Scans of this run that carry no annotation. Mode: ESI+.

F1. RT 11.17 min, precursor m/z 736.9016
ProductMz: 200.9520 226.9520 243.9353 294.9341 362.9238 363.9376 381.2914 396.9445 430.9120 447.9038 449.3792 466.2112 488.8753 498.8982 500.1177 567.8814 598.8529 624.9443 627.9180 634.8760 733.5581 734.5394
I(rel): 20 100 22 14 18 15 16 20 60 14 16 15 17 35 14 17 16 17 14 24 14 14

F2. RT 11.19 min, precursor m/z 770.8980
ProductMz: 158.9640 200.9557 226.9516 227.9592 243.9411 294.9395 324.1523 336.9351 352.9042 362.9268 363.9235 367.0873 380.9426 389.1356 413.2700 430.9124 433.9249 463.0315 496.1103 498.8952 502.8776 632.5633
I(rel): 11 7 100 8 6 15 6 6 10 35 10 6 7 7 5 39 7 6 6 8 9 7

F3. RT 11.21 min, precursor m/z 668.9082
ProductMz: 158.9632 186.0816 200.9503 226.9502 242.9156 281.9381 324.1949 351.2280 362.9118 362.9260 395.9058 418.8756 430.9091 447.9012 464.9257 466.9189 498.9003 514.9020 538.4635 566.8879 634.8563 667.3727
I(rel): 32 17 18 100 15 14 16 14 33 31 13 14 17 19 14 13 18 14 12 18 21 16

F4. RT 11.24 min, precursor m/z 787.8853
ProductMz: 129.9861 158.9588 226.9533 242.9354 242.9611 243.9364 310.9278 311.9217 329.2461 336.9354 362.9282 379.9199 404.9197 430.9214 434.8902 446.9101 446.9688 609.7778 666.8427 667.8503 673.9048 770.8342
I(rel): 16 24 100 21 21 31 17 18 18 25 26 30 16 39 16 25 16 16 17 26 21 23

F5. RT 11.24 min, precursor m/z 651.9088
ProductMz: 156.9828 158.9625 175.0017 202.9598 226.9499 243.9406 255.9247 265.9676 281.9420 294.9426 298.9050 319.9809 336.9354 378.1629 430.9163 467.2726 558.8209 579.8135 632.4186 644.0529 649.4539 649.8742
I(rel): 14 35 13 14 100 23 14 15 16 14 16 16 22 16 15 16 15 17 14 14 14 13

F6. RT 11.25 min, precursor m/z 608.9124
ProductMz: 129.9898 134.9984 158.9607 200.9510 226.9497 242.9232 245.8446 265.9633 268.9396 270.9796 336.9263 337.9294 338.9628 369.8770 404.9164 430.9199 447.8957 455.1312 472.9031 514.8950 566.8957 607.3996
I(rel): 9 12 14 85 46 9 9 20 18 27 100 9 13 11 25 10 10 9 14 10 11 10

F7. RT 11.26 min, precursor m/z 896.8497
ProductMz: 106.9505 158.9626 209.1133 216.9237 226.9515 265.9518 352.8961 354.8865 362.9213 366.0974 404.0580 420.8783 430.9141 469.9272 486.9385 488.8693 514.8995 538.0130 556.8632 624.8420 626.8217 681.8257
I(rel): 15 15 15 26 100 15 15 22 47 18 20 16 30 15 20 16 16 15 52 19 15 16

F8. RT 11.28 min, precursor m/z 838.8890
ProductMz: 158.9665 200.9547 226.9512 277.1407 294.9411 302.8786 362.9272 363.9321 365.9485 430.9163 431.1399 431.9039 431.9284 472.9125 498.8994 499.9162 500.9633 515.8928 566.8878 634.8791 700.6664 702.8624
I(rel): 16 7 100 6 19 6 68 7 7 67 6 8 20 6 16 7 9 7 19 11 6 6

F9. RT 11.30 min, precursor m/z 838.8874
ProductMz: 106.9544 123.0405 158.9617 226.9518 232.1660 260.9056 294.9381 327.0357 362.9263 368.8699 381.3115 420.8864 430.9115 450.8940 498.9015 558.3826 566.7328 566.8907 575.8516 624.7885 634.8788 702.8831
I(rel): 9 6 21 67 6 6 15 7 89 7 8 7 100 6 19 7 8 10 6 6 9 9

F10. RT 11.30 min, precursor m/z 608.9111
ProductMz: 129.9869 131.0113 132.9892 135.0003 200.9516 201.9571 205.0431 226.9515 227.9567 263.1187 265.9642 266.9776 268.9362 270.9786 311.9292 336.9258 337.9476 345.1639 383.8925 399.2029 540.4330 607.3713
I(rel): 9 12 9 12 100 17 10 14 15 9 17 9 14 9 9 30 16 11 11 9 9 9

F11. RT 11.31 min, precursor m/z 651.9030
ProductMz: 74.8815 132.9823 158.9617 200.9504 226.9503 227.9490 228.9534 242.9254 243.9371 244.9741 266.8963 270.9752 305.2240 309.9990 336.9251 362.9348 379.9282 397.0823 424.8479 447.9084 531.8693 584.4608
I(rel): 13 13 20 27 100 13 11 22 24 15 13 12 11 11 15 13 24 11 12 12 12 14

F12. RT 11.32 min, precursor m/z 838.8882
ProductMz: 158.9641 226.9509 227.9615 270.9693 294.9377 296.9465 336.9203 362.9266 363.9312 364.9167 413.0917 422.8848 430.9135 431.9170 432.9384 498.9029 499.9143 558.8341 566.8904 634.8792 699.6750 769.7228
I(rel): 16 65 7 6 15 7 7 89 25 6 8 7 100 7 8 24 8 7 10 11 10 9

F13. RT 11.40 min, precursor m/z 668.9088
ProductMz: 177.0473 177.0818 200.9515 216.9182 226.9514 227.9514 230.9328 243.9372 270.9818 294.9357 322.2157 326.8981 362.9265 366.8955 379.9089 430.9185 431.3404 515.9131 557.8875 622.3964 648.4316 667.3887
I(rel): 15 13 16 13 100 13 14 12 15 14 12 18 19 14 11 15 12 11 11 11 11 12

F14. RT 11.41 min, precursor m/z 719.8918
ProductMz: 158.9646 174.9615 226.9506 242.9271 243.9358 244.9755 265.9568 294.9327 310.9450 336.9286 362.9284 378.9211 379.9094 391.2454 391.8991 394.8873 430.9107 488.8260 488.8744 515.7549 552.1066 662.7657
I(rel): 15 12 100 25 16 16 11 21 12 18 24 15 20 12 12 11 16 12 14 13 16 11

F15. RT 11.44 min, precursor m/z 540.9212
ProductMz: 106.9495 129.9877 130.9925 135.0029 158.9613 197.9764 200.9549 201.9597 218.9148 226.9555 243.9379 265.9654 268.9423 270.9942 305.1723 310.1432 375.9492 402.8673 489.8463 538.4802 539.2841 539.3395
I(rel): 12 39 16 15 19 22 100 15 15 81 13 32 14 26 19 17 14 13 18 18 15 14

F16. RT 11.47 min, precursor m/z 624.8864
ProductMz: 158.9645 193.1183 200.9549 201.9596 205.0799 216.9273 218.9235 226.9523 253.0891 264.9394 265.9673 284.9305 294.9490 306.1847 336.9338 354.1741 354.8936 405.2989 408.8807 450.2997 555.4730 622.4108
I(rel): 27 17 30 15 15 24 35 100 20 14 13 13 12 15 12 13 26 13 14 13 20 13

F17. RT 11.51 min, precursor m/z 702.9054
ProductMz: 158.9642 200.9483 224.9307 226.9521 227.9566 244.9527 294.9439 297.0294 362.9277 430.9155 498.8991 652.8815 699.5027
I(rel): 15 5 4 100 8 5 9 5 24 19 6 6 5

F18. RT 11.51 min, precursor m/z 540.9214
ProductMz: 107.9633 129.9862 130.9933 135.0008 158.9639 164.9332 183.0592 197.9867 200.9510 202.9542 226.9530 228.9602 251.1115 262.1387 265.9644 270.9690 294.9424 334.1940 394.3790 425.1031 497.2198 523.4694
I(rel): 14 11 14 21 26 10 11 11 100 10 32 10 12 13 11 16 10 11 11 10 14 11

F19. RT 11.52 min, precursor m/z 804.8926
ProductMz: 158.9649 226.9504 228.9584 270.9830 294.9340 362.8485 362.9283 394.8653 423.9590 430.9152 455.8952 464.8625 472.9039 515.8838 529.1308 533.8980 566.9017 634.9159 669.1719 672.8281 761.4315 786.8747
I(rel): 15 100 18 17 16 15 41 18 16 27 15 15 23 21 18 16 27 18 16 15 18 16

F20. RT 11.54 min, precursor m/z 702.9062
ProductMz: 158.9643 159.0425 226.9523 294.9392 362.9304 363.9334 430.9149
I(rel): 15 4 100 11 22 5 13

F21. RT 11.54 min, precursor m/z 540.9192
ProductMz: 135.0044 158.9642 162.9413 177.1311 188.0373 199.9807 200.9532 201.9449 226.9512 235.0970 241.9821 265.9658 268.9504 310.9303 336.9248 339.0777 379.9124 407.2863 409.2567 497.3553 538.4490 539.3361
I(rel): 40 32 11 19 19 11 100 12 25 12 7 16 16 10 16 15 15 9 8 11 11 9

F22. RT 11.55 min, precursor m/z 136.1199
ProductMz: 48.0339 93.0596 94.0683 106.0665 120.0817 121.0886 122.0928 132.0806 134.0972
I(rel): 4 5 5 15 52 100 9 4 26

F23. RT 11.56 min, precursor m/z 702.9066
ProductMz: 158.9675 226.9527 227.9565 239.0594 294.9389 352.9054 362.9276 363.9367 430.9210 431.9133
I(rel): 11 100 4 4 19 6 47 5 20 5

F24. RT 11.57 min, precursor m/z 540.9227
ProductMz: 129.9865 132.9649 132.9902 135.0013 158.9672 193.0925 199.0420 200.2033 200.9527 201.9558 202.9554 209.0740 226.9490 249.1458 265.9595 268.9735 281.1824 336.9302 343.2355 354.2174 408.9150 539.3551
I(rel): 11 9 9 14 18 15 13 9 100 10 12 11 11 15 9 10 11 10 10 12 12 13

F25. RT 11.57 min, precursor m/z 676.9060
ProductMz: 158.9622 200.9519 226.9543 249.1489 270.9796 294.9392 323.1879 336.9296 362.9281 403.2003 404.9165 406.9467 414.1109 470.9438 472.9031 475.1642 498.9016 540.8889 540.8967 624.8580 638.4579 674.6194
I(rel): 31 32 64 16 18 17 17 100 19 17 51 17 17 21 32 17 16 29 18 15 15 18

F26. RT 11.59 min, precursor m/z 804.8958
ProductMz: 107.9654 158.9614 226.9518 227.9434 294.9375 362.9232 430.9173 431.9195 447.0994 469.9310 498.9180 530.6426 531.8714 566.8926 600.8927 634.8952 666.8841 667.8712 702.8715 724.0748 770.8405 801.4847
I(rel): 17 18 100 18 15 18 59 19 15 15 18 15 21 23 16 20 18 15 17 15 15 15

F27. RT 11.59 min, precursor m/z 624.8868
ProductMz: 158.9654 200.9581 216.9226 222.7898 226.9505 230.9218 247.1285 263.2257 270.9797 284.9073 294.9361 333.9503 351.3296 352.8928 404.9181 442.7755 443.0687 465.8242 474.8968 498.8809 592.8443 623.3557
I(rel): 24 18 53 16 100 16 12 16 12 17 13 16 17 17 21 17 16 15 15 15 13 17

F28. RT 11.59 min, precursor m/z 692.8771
ProductMz: 137.0571 151.0725 200.9525 216.9239 218.9192 226.9503 293.1799 336.9259 352.8991 353.1336 353.9195 354.9026 362.9190 367.1335 421.8881 509.2200 545.9164 580.3123 611.5339 689.5275 690.5642 690.6460
I(rel): 19 21 26 52 23 100 18 44 18 17 17 18 28 17 19 18 19 23 18 18 21 27

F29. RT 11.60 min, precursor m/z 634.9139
ProductMz: 158.9637 226.9500 227.9558 228.9488 294.9404 362.9245 430.9146
I(rel): 29 100 4 6 4 12 6

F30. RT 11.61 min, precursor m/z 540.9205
ProductMz: 111.1164 129.9871 132.9857 135.0024 143.0385 158.9645 162.9451 175.9556 179.0685 197.9704 200.9505 226.9525 243.0090 265.9593 266.9577 274.1792 327.2009 336.9308 342.3665 415.2013 441.3682 539.2809
I(rel): 9 15 7 9 6 6 6 9 7 8 100 19 6 7 7 6 6 7 8 7 6 7

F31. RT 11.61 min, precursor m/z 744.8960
ProductMz: 226.9518 227.9517 262.9441 263.1216 265.9567 270.9749 336.9207 362.9232 402.9489 404.9162 430.9074 447.8853 469.9252 472.9047 476.3102 538.9250 540.8844 556.8499 605.9142 608.8663 610.8727 718.8818
I(rel): 100 16 16 21 24 17 85 18 18 39 25 16 28 45 18 17 20 19 15 30 17 20

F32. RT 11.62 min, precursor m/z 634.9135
ProductMz: 158.9640 226.9508 227.9521 294.9398 362.9256
I(rel): 29 100 6 8 18

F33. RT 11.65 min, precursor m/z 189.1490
ProductMz: 117.0689 121.0886 134.0959 135.1050 148.1155 149.1197 149.1564 158.0985 159.0919 160.1181 173.1107 174.1110 176.1997
I(rel): 15 12 51 15 15 100 6 12 10 13 10 17 4

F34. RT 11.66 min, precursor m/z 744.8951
ProductMz: 146.9986 158.9644 216.9358 226.9468 227.9532 270.9791 298.0190 336.9275 404.9114 420.8762 430.9092 430.9924 438.1865 469.9229 472.9062 473.8864 474.9440 483.1831 540.8996 566.9109 658.1369 680.8520
I(rel): 16 18 14 74 13 22 17 23 44 14 23 17 14 26 100 19 18 16 31 16 14 14

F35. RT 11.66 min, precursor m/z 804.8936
ProductMz: 136.0041 158.9613 226.9495 265.9555 268.2258 294.9378 347.8477 358.9629 362.9213 363.9346 392.2765 430.9156 463.8947 498.8943 532.8746 537.4048 540.8799 566.8952 598.8386 600.8580 641.8499 773.8458
I(rel): 15 26 100 19 17 20 18 16 50 17 22 55 16 24 16 17 25 28 15 15 20 15

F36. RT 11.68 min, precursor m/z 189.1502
ProductMz: 100.9576 107.0849 134.0969 135.1026 135.8329 144.0797 145.0775 147.0885 148.1172 148.1265 149.1209 150.1243 158.1005 172.1190 173.1136 174.1115 174.1202 175.1242 177.1077 187.1246
I(rel): 10 9 100 24 5 9 14 16 14 15 21 10 14 10 15 11 10 10 12 8

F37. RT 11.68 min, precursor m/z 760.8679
ProductMz: 158.9635 200.9542 216.9239 226.9528 282.9040 283.9695 294.9600 352.9035 362.9323 404.9154 420.8864 422.8727 422.9023 423.8965 427.1643 430.9010 472.9120 498.8932 508.9137 571.8663 608.8884 647.4917
I(rel): 22 22 27 100 16 17 19 42 54 16 35 17 32 16 17 24 19 18 19 19 24 17

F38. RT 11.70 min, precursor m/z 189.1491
ProductMz: 91.0578 108.9019 119.0686 119.0903 134.0960 135.1015 146.0872 149.1198 150.1002 150.1229 159.0905 162.1055 172.1124 173.1058 174.1134
I(rel): 10 14 10 13 100 9 5 53 8 12 8 11 11 11 11

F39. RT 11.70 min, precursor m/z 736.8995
ProductMz: 158.9597 195.1040 200.9509 226.9502 294.9404 312.9072 328.9027 336.9277 362.9254 363.9329 430.9171 431.9205 432.9096 434.9078 464.9561 467.1000 489.0562 498.9016 500.9135 558.8672 702.8614 733.5618
I(rel): 20 17 21 100 23 19 17 18 31 30 45 17 18 18 17 18 17 33 17 21 32 17

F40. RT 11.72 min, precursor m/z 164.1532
ProductMz: 91.0535 96.0873 106.0692 108.0785 117.0678 118.0625 120.0819 121.0869 122.0926 123.9113 124.0775 132.0790 134.0952 135.1022 136.1073 144.0849 146.0971 147.0817 148.1107 148.1407 149.1182 150.1264
I(rel): 5 5 6 4 6 6 22 13 6 4 5 7 59 100 14 5 7 5 16 5 29 5

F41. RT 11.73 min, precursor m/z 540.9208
ProductMz: 135.0066 200.9515 202.9473 218.9169 218.9699 226.9505 265.9618 268.9343 269.9372 270.9758 322.9979 331.8421 336.9313 337.9351 337.9607 343.2460 404.9207 406.8481 430.9181 438.2532 475.2668 538.4891
I(rel): 17 100 15 13 19 31 24 28 17 58 13 16 79 12 13 16 16 15 16 18 18 13

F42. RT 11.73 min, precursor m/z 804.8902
ProductMz: 200.9478 220.9682 226.9510 309.9801 328.9012 340.1448 352.2493 362.9177 367.0969 401.9415 413.2719 430.9090 446.8820 462.8551 472.9025 490.8777 566.8899 589.1104 600.8405 608.9097 634.8814 682.8083
I(rel): 17 18 100 15 21 21 17 32 19 16 19 54 17 18 16 17 25 18 26 17 36 24

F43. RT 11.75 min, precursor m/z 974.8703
ProductMz: 134.9992 158.9640 200.9499 226.9488 227.9623 265.9567 294.9366 362.9217 430.9086 474.8965 498.8974 499.8811 566.8748 569.9737 626.1958 634.8681 647.9114 657.8579 702.8602 706.8420 810.4094 839.8146
I(rel): 17 25 19 83 17 17 20 34 100 15 51 19 61 16 15 63 17 15 39 18 17 15

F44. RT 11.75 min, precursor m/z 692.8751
ProductMz: 147.0015 158.9593 200.9495 216.9240 226.9501 270.9738 294.9414 336.9286 337.9303 362.9189 366.8879 422.0107 422.8902 430.9109 438.1684 472.8906 474.9355 503.8044 504.3898 540.8911 689.4854 690.6236
I(rel): 15 23 27 16 100 14 15 20 20 22 14 15 14 15 15 13 13 13 14 14 14 18

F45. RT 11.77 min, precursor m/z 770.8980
ProductMz: 132.9840 158.9650 226.9502 227.9516 251.0880 294.9359 294.9973 352.9259 362.9229 362.9785 363.9323 430.9123 431.9188 491.9367 502.8718 511.9602 566.8871 567.8872 587.8602 640.8664 666.8545 767.4963
I(rel): 6 8 100 6 5 16 5 4 51 6 6 35 7 4 4 4 9 5 5 4 7 5

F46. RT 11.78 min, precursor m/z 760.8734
ProductMz: 147.0021 159.9708 175.1377 200.9498 217.9316 226.9491 259.1266 284.9003 294.9424 336.9316 338.2353 355.0452 362.9308 381.3061 420.8880 422.8850 430.9184 498.8986 552.8964 556.8483 571.0264 757.5549
I(rel): 18 17 20 46 19 100 20 18 18 19 19 17 27 22 35 21 27 27 18 18 18 18

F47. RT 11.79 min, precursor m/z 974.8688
ProductMz: 158.9621 226.9513 265.9571 294.9397 349.1957 362.9293 363.9415 364.9407 430.9143 431.9240 469.9185 498.9063 499.9044 502.8806 566.8891 567.9005 570.8544 634.8920 635.8864 702.8630 770.8652 771.8524
I(rel): 24 68 18 35 13 79 16 14 100 22 13 45 16 14 35 20 13 17 15 38 19 14

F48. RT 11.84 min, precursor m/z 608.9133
ProductMz: 130.0015 135.0152 140.9731 158.9789 175.1481 197.9892 200.9721 226.9733 228.9346 238.1347 265.9941 281.1251 298.9347 299.0909 325.1853 336.9615 362.9514 403.0019 434.9390 477.3801 493.3400 606.9518
I(rel): 12 13 10 23 12 10 100 39 12 11 13 12 13 11 9 17 12 12 13 9 9 13

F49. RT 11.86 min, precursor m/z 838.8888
ProductMz: 129.9834 159.9887 226.9507 227.9520 256.9564 294.9410 311.9180 336.9264 362.9276 363.9206 364.9454 430.9129 431.9166 432.9097 498.8972 566.8862 567.8871 567.9047 567.9216 634.8690 702.8494 725.1219
I(rel): 9 7 54 11 8 15 7 8 68 12 7 100 15 7 50 35 7 8 9 11 13 7

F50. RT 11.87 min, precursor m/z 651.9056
ProductMz: 158.9634 173.0452 175.0274 200.9523 226.9495 242.9205 243.9405 264.9290 265.9569 276.9309 297.2822 310.9030 312.9698 324.2051 333.9562 380.9416 472.9069 532.3336 537.4103 587.4127 649.4510 651.9131
I(rel): 66 19 16 37 100 17 25 16 22 18 15 19 16 19 16 16 15 22 16 17 17 15

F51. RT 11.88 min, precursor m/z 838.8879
ProductMz: 90.9725 106.9525 135.0030 158.9630 226.9526 226.9857 243.9447 265.9582 294.9365 362.9270 363.9299 430.9149 431.9161 432.9272 447.9207 498.9015 566.8944 567.9000 610.8799 636.9017 704.8560 760.8500
I(rel): 5 5 6 7 60 5 5 9 29 65 7 100 6 5 6 26 12 5 5 6 5 5

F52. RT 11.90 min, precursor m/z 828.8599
ProductMz: 158.9666 200.9595 216.9217 218.9302 226.9516 270.9766 283.1199 284.9882 286.9098 316.1905 336.9431 352.8964 362.9307 401.9363 404.9233 420.8885 422.8808 430.9090 488.8711 498.9257 583.8755 676.8664
I(rel): 16 18 18 14 100 22 18 17 15 16 13 28 34 13 13 41 27 14 12 13 13 14

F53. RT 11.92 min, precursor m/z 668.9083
ProductMz: 117.0278 158.9614 226.9507 227.9558 238.9568 269.9982 283.2620 294.9447 311.3102 329.2432 336.9249 337.9085 362.9305 363.9341 366.9053 393.2541 422.8786 430.9183 434.9134 437.1960 502.7119 523.8528
I(rel): 9 10 100 10 9 10 16 9 11 9 10 10 19 9 11 9 11 28 9 9 11 9

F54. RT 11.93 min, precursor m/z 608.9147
ProductMz: 122.9239 129.9863 130.9934 158.9655 175.9510 200.9528 201.9548 226.9565 239.0951 243.8297 265.9632 268.9386 268.9517 270.9810 271.0520 283.1600 294.9411 337.9448 366.9215 405.3029 605.4028 606.3957
I(rel): 11 14 12 11 21 100 11 15 16 11 13 14 10 12 11 13 20 11 11 12 13 27

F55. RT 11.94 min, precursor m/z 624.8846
ProductMz: 56.9389 135.0076 158.9619 195.1045 200.9539 216.9239 219.0951 226.9527 255.2283 281.3078 284.9277 284.9579 285.0755 286.9064 336.9273 352.8990 362.8449 362.9359 414.8542 440.1369 622.5337 623.3334
I(rel): 24 16 51 17 45 51 19 100 16 19 20 16 23 27 24 16 17 20 17 16 15 17

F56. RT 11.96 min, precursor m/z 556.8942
ProductMz: 129.9840 140.9569 158.9627 164.9333 200.9505 216.9224 216.9529 218.9193 219.0951 226.9522 281.9089 296.3201 311.1396 336.9431 366.9050 373.1912 421.4225 431.3344 495.5219 502.8988 554.2908 554.3939
I(rel): 19 13 75 16 21 65 24 15 19 100 14 13 14 22 16 16 14 16 16 13 17 18

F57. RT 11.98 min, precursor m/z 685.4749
ProductMz: 158.9608 175.9510 191.0642 216.9236 226.9517 227.9586 249.1633 265.9679 298.9226 325.0852 337.9338 347.9768 352.8908 355.0700 362.9255 366.9052 404.9304 421.9088 468.8576 547.4664 619.5381 674.7907
I(rel): 97 48 73 54 100 56 65 74 56 71 54 48 68 58 49 49 59 87 57 52 53 71

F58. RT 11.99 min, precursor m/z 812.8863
ProductMz: 135.1021 150.1271 151.1292 158.9691 226.9509 243.9447 362.9240 379.9264 401.9330 404.9149 430.9116 472.9033 537.8743 537.9117 540.8830 542.9297 562.4500 582.8660 608.8683 608.9238 768.0308 810.5254
I(rel): 8 100 21 8 24 5 6 5 11 6 14 11 7 7 11 9 6 6 12 6 6 6

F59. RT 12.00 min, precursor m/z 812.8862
ProductMz: 150.1273 151.1297 226.9525 540.8906 608.8701
I(rel): 100 9 10 11 6

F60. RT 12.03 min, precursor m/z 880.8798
ProductMz: 138.1097 216.9201 217.1053 218.1064 218.9238 219.1089 226.9523 364.9397 382.2877 401.9394 430.9099 472.9005 498.8991 541.8961 605.9075 608.8784 609.8690 676.8681 702.8533 744.8389 815.7161 845.9576
I(rel): 12 20 100 26 10 18 44 13 11 19 18 15 16 11 11 23 11 16 16 14 13 12

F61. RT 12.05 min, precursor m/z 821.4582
ProductMz: 90.9893 158.9610 226.9485 227.9472 242.9253 265.9637 294.9468 344.8678 352.9194 375.9322 465.2045 469.0370 537.9185 557.8978 585.9238 602.8716 670.2217 676.8691 685.4340 685.5852 686.4302 687.4226
I(rel): 17 17 35 14 16 14 17 13 17 13 13 15 16 15 17 13 18 14 100 15 53 21

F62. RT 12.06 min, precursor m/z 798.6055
ProductMz: 121.0835 129.9881 136.1109 137.1033 138.1001 158.9649 200.9484 216.9223 226.9519 362.9233 363.9476 430.9183 471.9249 478.8938 488.8750 498.9088 556.8645 558.5043 594.8649 685.4377 686.4243 686.4380
I(rel): 17 15 100 17 17 19 30 15 63 23 23 20 15 14 34 17 15 15 22 52 24 23

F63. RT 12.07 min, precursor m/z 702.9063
ProductMz: 158.9611 226.9505 227.9535 294.9389 362.9260 364.9251 430.9105 661.7258 701.4048
I(rel): 10 100 7 22 24 5 17 4 9

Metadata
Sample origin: Acropora yongei
Mass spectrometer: maXis
Preparation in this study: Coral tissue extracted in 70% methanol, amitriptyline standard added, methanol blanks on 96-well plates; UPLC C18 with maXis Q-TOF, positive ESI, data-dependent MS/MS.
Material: coral tissue extract
Extract: 70% methanol
Method: C18 UPLC, positive ESI, maXis Q-TOF
Title: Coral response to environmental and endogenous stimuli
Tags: coral, bleaching, growth, ontogeny
MassIVE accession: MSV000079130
